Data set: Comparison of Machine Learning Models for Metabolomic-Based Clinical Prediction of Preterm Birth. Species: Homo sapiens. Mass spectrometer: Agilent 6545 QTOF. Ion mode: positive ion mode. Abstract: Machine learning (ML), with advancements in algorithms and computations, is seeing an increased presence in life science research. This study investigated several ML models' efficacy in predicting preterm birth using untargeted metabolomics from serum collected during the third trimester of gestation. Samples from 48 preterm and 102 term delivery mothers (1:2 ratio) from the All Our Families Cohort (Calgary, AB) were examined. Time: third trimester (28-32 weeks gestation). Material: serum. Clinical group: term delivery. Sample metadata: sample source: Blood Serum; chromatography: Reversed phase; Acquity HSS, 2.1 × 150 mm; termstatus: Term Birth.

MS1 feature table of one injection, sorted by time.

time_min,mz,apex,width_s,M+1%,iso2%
4.10,128.106,8.0e2,4,-,-
4.11,316.685,7.0e2,5,-,-
4.11,160.036,6.6e2,4,-,-
4.11,535.309,5.9e2,6,-,-
4.11,442.240,5.4e2,21,-,-
4.11,594.324,2.8e3,14,-,-
4.11,640.359,2.5e3,13,21,-
4.11,654.346,2.1e3,5,-,-
4.11,259.114,1.9e3,7,-,-
4.11,335.658,6.3e2,6,-,-
4.11,255.083,6.1e2,5,-,-
4.12,289.151,1.1e3,21,-,-
4.12,289.124,1.1e3,3,-,-
4.12,138.054,8.3e2,3,-,-
4.12,632.362,8.2e2,5,39,-
4.12,339.187,5.2e2,3,-,-
4.12,91.504,4.8e2,19,-,-
4.12,441.245,2.4e3,5,-,-
4.12,264.124,1.0e3,4,-,-
4.13,472.240,8.1e2,7,-,-
4.13,398.203,7.9e2,11,-,-
4.13,177.050,4.9e2,3,-,-
4.14,202.083,1.9e3,3,-,-
4.14,307.161,9.0e2,7,-,-
4.14,129.090,6.6e2,3,-,-
4.14,123.080,5.1e2,8,-,-
4.15,186.068,1.7e3,3,-,-
4.15,188.066,7.5e2,3,-,-
4.15,163.073,2.8e3,3,-,-
4.15,203.138,1.7e3,3,-,-
4.15,201.109,6.9e2,3,-,-
4.15,261.128,5.8e2,5,-,-
4.16,141.091,1.0e3,3,-,-
4.16,189.050,6.0e2,4,-,-
4.17,263.138,9.7e2,4,-,-
4.17,202.596,7.6e2,4,-,-
4.17,322.211,5.0e2,6,-,-
4.17,753.449,2.1e3,3,42,-
4.17,221.128,7.7e2,3,-,-
4.17,152.036,7.3e2,3,-,-
4.17,205.085,4.9e2,4,-,-
4.18,305.146,8.8e2,4,-,-
4.18,172.549,5.1e2,3,-,-
4.19,213.073,2.0e3,3,-,-
4.19,509.272,9.6e2,20,-,-
4.19,263.051,7.2e2,3,-,-
4.19,195.063,5.7e2,7,-,-
4.19,333.148,1.6e3,3,-,-
4.19,202.047,1.4e3,3,-,-
4.19,123.091,5.0e2,58,-,-
4.20,160.133,2.8e3,3,-,-
4.20,180.065,2.5e3,3,-,-
4.20,114.128,1.1e3,3,-,-
4.20,224.029,9.8e2,3,-,-
4.20,372.497,7.4e2,3,64,-
4.20,207.099,7.4e2,7,-,-
4.20,135.080,5.5e2,2,-,-
4.20,550.260,8.6e2,3,69,-
4.20,237.073,5.5e2,11,-,-
4.21,291.167,1.6e3,6,-,-
4.21,345.177,1.5e3,5,-,-
4.21,193.143,7.6e2,6,-,-
4.21,654.371,6.8e2,4,-,-
4.21,350.206,5.7e2,4,-,-
4.22,197.115,1.2e3,6,-,-
4.22,227.149,1.1e3,3,-,-
4.22,407.187,7.6e2,3,-,-
4.23,778.444,9.9e2,13,-,-
4.23,727.436,7.9e2,12,-,-
4.23,148.562,6.2e2,3,-,-
4.23,742.397,4.8e2,22,-,-
4.24,812.458,1.4e3,11,-,-
4.24,123.080,9.0e2,4,-,-
4.24,222.148,8.4e2,2,-,-
4.24,714.401,7.0e2,19,-,-
4.24,415.511,1.8e3,3,60,-
4.24,614.779,1.7e3,3,62,-
4.24,671.379,1.1e3,17,-,-
4.24,311.886,9.2e2,3,-,-
4.24,402.862,8.7e2,4,67,-
4.24,610.319,8.6e2,6,-,-
4.24,766.418,8.3e2,13,-,-
4.24,797.439,6.5e2,6,43,-
4.24,659.360,5.6e2,9,45,-
4.25,705.392,2.2e3,11,-,-
4.25,235.094,1.3e3,9,-,-
4.25,217.097,1.0e3,3,-,-
4.25,116.106,1.0e3,3,-,-
4.25,513.302,8.0e2,4,-,-
4.25,252.121,7.4e2,3,-,-
4.25,538.298,6.9e2,6,-,-
4.25,622.762,6.6e2,3,66,-
4.25,312.137,6.6e2,3,-,-
4.25,724.404,5.1e2,14,-,-
4.25,625.770,5.0e2,3,85,-
4.25,116.049,2.0e3,6,-,-
4.25,353.490,1.3e3,4,52,-
4.25,364.222,1.2e3,13,42,-
4.25,521.748,9.6e2,4,69,-
4.25,504.777,7.4e2,8,-,-
